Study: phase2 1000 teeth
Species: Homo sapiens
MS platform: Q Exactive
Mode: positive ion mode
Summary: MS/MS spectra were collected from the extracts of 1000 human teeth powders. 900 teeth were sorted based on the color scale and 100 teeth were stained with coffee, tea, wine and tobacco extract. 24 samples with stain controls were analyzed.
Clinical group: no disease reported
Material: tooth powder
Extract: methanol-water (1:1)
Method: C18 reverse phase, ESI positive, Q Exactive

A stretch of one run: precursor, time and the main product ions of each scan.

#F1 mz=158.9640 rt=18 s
|peak|Ion m/z|Height|
|---|---|---|
|1|142.098|36|
|2|100.076|273|
|3|99.092|28|
|4|90.977|999|

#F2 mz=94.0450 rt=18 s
|peak|Ion m/z|Height|
|---|---|---|
|1|83.038|27|
|2|83.014|77|
|3|82.014|999|
|4|80.035|73|
|5|78.037|23|

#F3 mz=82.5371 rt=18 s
|peak|Ion m/z|Height|
|---|---|---|
|1|80.035|999|
|2|78.037|246|
|3|77.029|146|

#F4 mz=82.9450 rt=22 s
|peak|Ion m/z|Height|
|---|---|---|
|1|82.945|999|
|2|80.035|385|
|3|78.037|94|

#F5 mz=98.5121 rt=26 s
|peak|Ion m/z|Height|
|---|---|---|
|1|96.044|21|
|2|96.009|94|
|3|90.948|152|
|4|87.004|999|
|5|82.065|98|
|6|82.029|28|
|7|81.045|31|
|8|81.034|23|
|9|80.050|30|
|10|77.999|97|

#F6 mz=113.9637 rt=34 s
|peak|Ion m/z|Height|
|---|---|---|
|1|113.964|345|
|2|108.958|272|
|3|97.065|24|
|4|97.028|28|
|5|96.044|35|
|6|91.057|125|
|7|90.948|999|
|8|86.060|794|
|9|82.065|27|

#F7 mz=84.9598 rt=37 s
|peak|Ion m/z|Height|
|---|---|---|
|1|85.084|41|
|2|85.076|263|
|3|85.065|99|
|4|85.048|111|
|5|85.040|237|
|6|85.029|102|
|7|84.960|999|

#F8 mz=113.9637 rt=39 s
|peak|Ion m/z|Height|
|---|---|---|
|1|113.964|355|
|2|108.958|251|
|3|97.029|33|
|4|96.081|23|
|5|96.045|21|
|6|91.057|133|
|7|90.948|999|
|8|86.060|392|

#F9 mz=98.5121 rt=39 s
|peak|Ion m/z|Height|
|---|---|---|
|1|96.009|97|
|2|90.948|148|
|3|87.004|999|
|4|81.034|75|
|5|77.999|106|

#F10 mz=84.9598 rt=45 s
|peak|Ion m/z|Height|
|---|---|---|
|1|85.076|192|
|2|85.065|40|
|3|85.047|95|
|4|85.040|160|
|5|85.029|90|
|6|84.960|999|

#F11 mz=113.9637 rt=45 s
|peak|Ion m/z|Height|
|---|---|---|
|1|113.964|336|
|2|108.958|235|
|3|96.044|25|
|4|91.057|152|
|5|90.948|999|
|6|86.060|232|

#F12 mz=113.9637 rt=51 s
|peak|Ion m/z|Height|
|---|---|---|
|1|113.964|323|
|2|108.958|212|
|3|96.044|30|
|4|91.057|130|
|5|90.948|999|
|6|86.060|170|

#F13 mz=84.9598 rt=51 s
|peak|Ion m/z|Height|
|---|---|---|
|1|85.084|24|
|2|85.076|167|
|3|85.065|34|
|4|85.047|71|
|5|85.040|145|
|6|85.029|87|
|7|84.960|999|

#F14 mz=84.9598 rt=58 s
|peak|Ion m/z|Height|
|---|---|---|
|1|85.076|114|
|2|85.065|28|
|3|85.047|58|
|4|85.040|130|
|5|85.029|116|
|6|84.960|999|

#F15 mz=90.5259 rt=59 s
|peak|Ion m/z|Height|
|---|---|---|
|1|88.023|369|
|2|79.018|999|

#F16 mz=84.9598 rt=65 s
|peak|Ion m/z|Height|
|---|---|---|
|1|85.076|121|
|2|85.065|38|
|3|85.047|51|
|4|85.040|106|
|5|85.028|66|
|6|84.960|999|

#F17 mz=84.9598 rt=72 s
|peak|Ion m/z|Height|
|---|---|---|
|1|85.076|140|
|2|85.065|25|
|3|85.047|66|
|4|85.040|110|
|5|85.029|94|
|6|84.960|999|

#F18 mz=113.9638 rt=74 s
|peak|Ion m/z|Height|
|---|---|---|
|1|113.964|354|
|2|108.958|242|
|3|97.065|25|
|4|96.081|29|
|5|96.045|25|
|6|91.057|207|
|7|90.948|999|
|8|86.060|196|
|9|79.055|30|

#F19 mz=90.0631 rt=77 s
|peak|Ion m/z|Height|
|---|---|---|
|1|90.063|245|
|2|88.023|401|
|3|87.004|142|
|4|79.018|999|

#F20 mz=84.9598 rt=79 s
|peak|Ion m/z|Height|
|---|---|---|
|1|85.076|168|
|2|85.065|32|
|3|85.048|78|
|4|85.040|147|
|5|85.029|96|
|6|84.960|999|

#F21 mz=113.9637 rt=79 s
|peak|Ion m/z|Height|
|---|---|---|
|1|113.964|324|
|2|108.958|234|
|3|97.065|37|
|4|97.028|31|
|5|96.081|24|
|6|91.057|211|
|7|90.948|999|
|8|86.060|180|

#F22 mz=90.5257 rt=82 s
|peak|Ion m/z|Height|
|---|---|---|
|1|88.023|347|
|2|79.018|999|

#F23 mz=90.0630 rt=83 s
|peak|Ion m/z|Height|
|---|---|---|
|1|90.063|232|
|2|88.023|402|
|3|87.004|124|
|4|79.018|999|

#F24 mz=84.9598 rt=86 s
|peak|Ion m/z|Height|
|---|---|---|
|1|85.084|16|
|2|85.076|114|
|3|85.065|45|
|4|85.048|58|
|5|85.040|107|
|6|85.029|63|
|7|84.960|999|

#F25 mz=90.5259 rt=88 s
|peak|Ion m/z|Height|
|---|---|---|
|1|88.023|436|
|2|79.018|999|

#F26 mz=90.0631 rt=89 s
|peak|Ion m/z|Height|
|---|---|---|
|1|90.063|25|
|2|88.023|350|
|3|87.004|124|
|4|79.018|999|

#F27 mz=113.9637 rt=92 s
|peak|Ion m/z|Height|
|---|---|---|
|1|113.964|388|
|2|108.958|270|
|3|96.081|35|
|4|96.044|39|
|5|91.057|385|
|6|91.001|34|
|7|90.948|999|
|8|86.060|205|

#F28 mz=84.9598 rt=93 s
|peak|Ion m/z|Height|
|---|---|---|
|1|85.084|15|
|2|85.076|89|
|3|85.065|36|
|4|85.048|43|
|5|85.040|114|
|6|85.029|80|
|7|84.960|999|

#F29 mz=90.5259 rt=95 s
|peak|Ion m/z|Height|
|---|---|---|
|1|88.023|482|
|2|79.018|999|

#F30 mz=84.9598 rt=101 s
|peak|Ion m/z|Height|
|---|---|---|
|1|85.084|26|
|2|85.076|127|
|3|85.065|24|
|4|85.048|57|
|5|85.040|163|
|6|85.028|82|
|7|84.960|999|
